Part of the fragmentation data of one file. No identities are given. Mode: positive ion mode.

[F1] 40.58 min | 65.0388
masses: [46.1344]
heights: [100]

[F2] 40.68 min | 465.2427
masses: [86.0964,136.0737,155.0824,159.1148,171.1179,183.1001,227.1392,253.1946,254.1985,263.1702,271.2048,289.1591,289.1777,297.1204,298.1242,336.2360,354.2476,377.1860,400.9274,429.8234,447.2350,448.2376]
heights: [7,5,8,8,15,8,6,54,8,8,35,6,7,21,14,8,6,6,6,5,100,9]

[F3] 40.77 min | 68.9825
masses: [41.0030,41.0398,41.0637,42.0329,65.9647]
heights: [46,100,3,5,8]

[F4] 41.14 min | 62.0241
masses: [44.0139,44.9962,45.0080,62.0248]
heights: [100,11,3,22]

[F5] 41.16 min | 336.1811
masses: [57.0690,69.0337,86.0968,100.1131,109.0620,125.0564,138.0871,140.0479,149.0573,180.0792,186.1327,202.9701,206.0822,207.0902,212.9319,219.0601,223.9415,235.0957,236.0967,274.0921,279.1601,291.1411]
heights: [8,8,5,7,4,4,5,4,5,15,6,5,15,100,4,4,4,60,7,5,6,4]

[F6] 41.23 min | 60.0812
masses: [43.0183,43.0381,44.0502,44.0754,45.0578,60.0818]
heights: [6,8,100,2,21,3]

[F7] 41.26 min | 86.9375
masses: [41.0377,43.0176,44.0144,44.0506,44.0586,53.9407,55.9342,56.0494,56.9422,58.9413,59.0385,69.9338,70.9407,86.9413]
heights: [5,5,32,11,8,5,14,21,4,16,11,100,42,3]

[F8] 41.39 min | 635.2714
masses: [44.0517,70.0652,72.0798,83.0616,166.0847,175.1169,189.0997,210.1211,291.1318,299.1360,301.1546,335.1205,429.1610,430.1577,599.2472,602.0819,607.5812,617.2567,618.2622,619.8513,624.0206,635.2745]
heights: [8,34,9,8,7,8,13,7,7,15,10,9,100,12,25,7,7,14,8,9,6,44]

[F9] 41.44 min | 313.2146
masses: [60.0817,69.0693,81.0692,83.0850,85.0286,91.0535,95.0853,119.0858,141.0685,144.1018,149.1299,164.8715,183.1144,185.0207,211.1414,221.0810,253.1037,253.1918,255.1597,267.2110,295.2033,313.2148]
heights: [14,4,4,2,100,4,3,4,2,3,5,2,4,2,2,7,2,3,3,3,6,11]

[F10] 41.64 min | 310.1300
masses: [43.0549,44.0503,56.9659,57.0704,61.0102,87.1000,102.1287,103.0541,111.0812,119.0490,133.0627,160.9471,171.9889,181.0295,222.0883,223.1270,250.0845,264.0957,265.1357,278.0090,292.0950,293.1216]
heights: [2,100,2,2,2,2,1,6,2,22,3,2,2,2,5,2,10,2,2,2,27,2]

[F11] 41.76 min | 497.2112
masses: [110.1055,127.0727,167.0885,195.0823,203.0291,241.0869,244.1141,244.1463,255.1126,256.1118,284.1037,285.1225,286.1248,293.1075,302.1173,303.1313,304.1334,319.1356,344.1037,398.8302,424.2353,481.3017]
heights: [13,15,10,11,8,8,8,11,18,8,10,52,46,8,55,37,100,10,10,9,8,10]

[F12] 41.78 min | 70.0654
masses: [41.0391,42.0352,51.0202,53.0390,55.0416,70.0649]
heights: [21,8,6,16,29,100]

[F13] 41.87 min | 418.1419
masses: [117.0692,132.0109,166.0340,171.0066,229.1241,235.0571,238.0927,269.1260,270.1877,271.2024,272.2068,287.1370,297.1194,299.1396,331.1078,336.0560,340.1653,348.9915,367.8000,368.1312,374.1545,418.1414]
heights: [27,33,17,19,17,15,18,25,23,23,18,83,42,27,60,17,37,18,23,17,55,100]

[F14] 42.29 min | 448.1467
masses: [57.0341,69.0696,89.0584,105.0323,115.0204,129.0894,136.9209,141.0199,148.0036,149.0197,177.9463,253.1906,254.1954,271.2013,283.1448,292.1082,307.1428,309.1498,327.1594,407.1181,408.1135,430.1845]
heights: [7,8,5,6,4,4,48,4,5,5,13,8,4,3,4,3,6,8,15,100,16,4]

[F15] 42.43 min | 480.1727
masses: [58.9604,86.0948,136.9203,142.9391,149.0197,164.9204,169.0836,173.1263,177.9459,179.0656,213.1557,253.1898,309.1491,318.8036,327.1624,343.1254,368.2109,380.3247,382.3293,407.1182,408.1197,452.2118]
heights: [5,5,30,4,8,6,5,5,28,7,4,4,7,6,5,5,5,7,8,100,11,11]

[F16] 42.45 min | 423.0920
masses: [95.0849,98.0962,107.0840,119.0861,145.0440,153.0905,183.1149,185.0936,191.1049,253.1934,267.0796,321.0912,323.1070,325.1250,326.1262,342.1318,343.1341,344.1399,363.9492,391.1385,405.1484,405.1773]
heights: [3,4,4,3,3,3,3,4,3,5,3,4,6,30,3,4,100,13,3,7,3,4]

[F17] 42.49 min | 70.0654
masses: [43.0544,53.9391,70.0656]
heights: [38,7,100]

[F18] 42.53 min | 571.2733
masses: [86.0962,100.1091,169.0814,184.0710,185.0746,251.1256,254.1918,313.1497,351.1703,393.1485,395.2375,396.2414,396.2698,399.1928,452.2397,465.0906,490.1978,499.7349,524.2242,553.2062,554.2343,571.2687]
heights: [13,3,3,16,17,3,6,4,3,5,100,10,10,3,6,5,3,3,3,4,3,39]

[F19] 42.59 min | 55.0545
masses: [53.9397,54.9383,54.9468,54.9845]
heights: [10,100,56,1]

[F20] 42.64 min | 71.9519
masses: [42.0349,44.0126,44.0505,44.0749,44.2862,44.4221,53.0385,55.0535,55.2571,55.9347,55.9578,56.0511,56.0718,57.0580,71.9514]
heights: [6,1,59,2,5,2,11,8,2,18,25,26,1,41,100]

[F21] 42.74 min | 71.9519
masses: [40.0392,40.0550,42.0339,42.1942,44.0499,55.0546,55.0765,55.9337,55.9573,56.0500,57.0580,57.0929,71.9524]
heights: [4,2,24,3,98,53,2,2,23,17,100,5,85]

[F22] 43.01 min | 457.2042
masses: [44.0498,69.0439,86.0954,89.0591,130.1611,154.9656,186.9520,187.1389,194.1285,215.1355,259.1212,263.1445,275.0492,281.1706,282.1734,293.1651,323.1638,339.9355,344.1801,367.0710,397.1373,457.2007]
heights: [4,3,5,6,3,2,2,5,2,3,2,2,4,100,15,3,4,3,5,3,3,18]

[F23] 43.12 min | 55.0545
masses: [53.9394,54.9381,54.9458,54.9753]
heights: [100,50,45,1]

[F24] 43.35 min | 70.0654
masses: [42.0337,43.0409,43.0548,44.0495,51.3238,70.0649]
heights: [11,13,12,15,1,100]

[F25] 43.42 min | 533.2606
masses: [95.0849,109.1017,136.0439,171.1153,175.1105,199.0188,204.0697,217.0284,243.2063,253.1947,255.2118,271.2045,299.1969,317.2087,357.2379,371.1304,411.2442,469.2390,488.2691,497.2295,515.2401,533.2633]
heights: [12,10,9,8,8,20,7,24,10,22,9,70,14,7,24,30,7,18,10,11,8,100]

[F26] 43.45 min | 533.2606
masses: [131.0889,133.1004,134.1004,181.0193,189.1249,197.1111,199.0180,215.1410,217.0317,239.1405,254.1936,271.2049,299.1990,325.1160,327.1325,339.2253,357.2380,371.1279,389.1331,447.4191,515.2380,533.2685]
heights: [7,13,9,6,15,6,23,6,14,9,11,30,11,7,9,16,27,10,7,8,8,100]

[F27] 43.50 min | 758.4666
masses: [86.0958,101.0674,184.0747,300.1545,310.2108,338.1624,355.1903,383.1925,401.1969,459.3209,468.2778,486.2845,496.2742,497.2679,514.2842,600.3810,609.3604,627.3683,628.3748,694.4443,717.9548,758.4668]
heights: [12,8,6,9,7,9,14,52,20,10,20,14,100,11,80,7,35,48,9,9,12,52]

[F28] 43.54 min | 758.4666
masses: [86.0957,159.1143,170.1153,238.1858,300.1554,310.2034,328.2198,358.2724,367.2314,383.1915,401.1964,486.2917,489.1125,496.2744,497.2774,514.2833,599.3674,609.3599,627.3647,628.3757,736.2135,758.4636]
heights: [14,7,10,6,14,9,10,9,7,50,16,8,9,100,9,57,9,41,54,10,7,69]

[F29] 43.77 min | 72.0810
masses: [41.0383,42.0346,44.0502,54.0317,54.0505,55.0555,55.0891,55.9348,55.9578,57.0576,57.0850,72.0803]
heights: [19,47,100,14,2,70,9,39,32,76,2,42]

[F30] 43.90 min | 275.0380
masses: [43.0177,55.0559,91.0531,115.0552,129.0694,129.8754,158.8765,158.9753,159.9786,166.8701,196.9949,200.9112,230.1389,239.0551,240.0618,257.1053,257.1835,275.0344]
heights: [3,2,13,1,18,1,1,100,1,1,2,1,1,1,1,2,2,4]

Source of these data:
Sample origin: Homo sapiens
Instrument: 6545 Q-TOF LC/MS
Study: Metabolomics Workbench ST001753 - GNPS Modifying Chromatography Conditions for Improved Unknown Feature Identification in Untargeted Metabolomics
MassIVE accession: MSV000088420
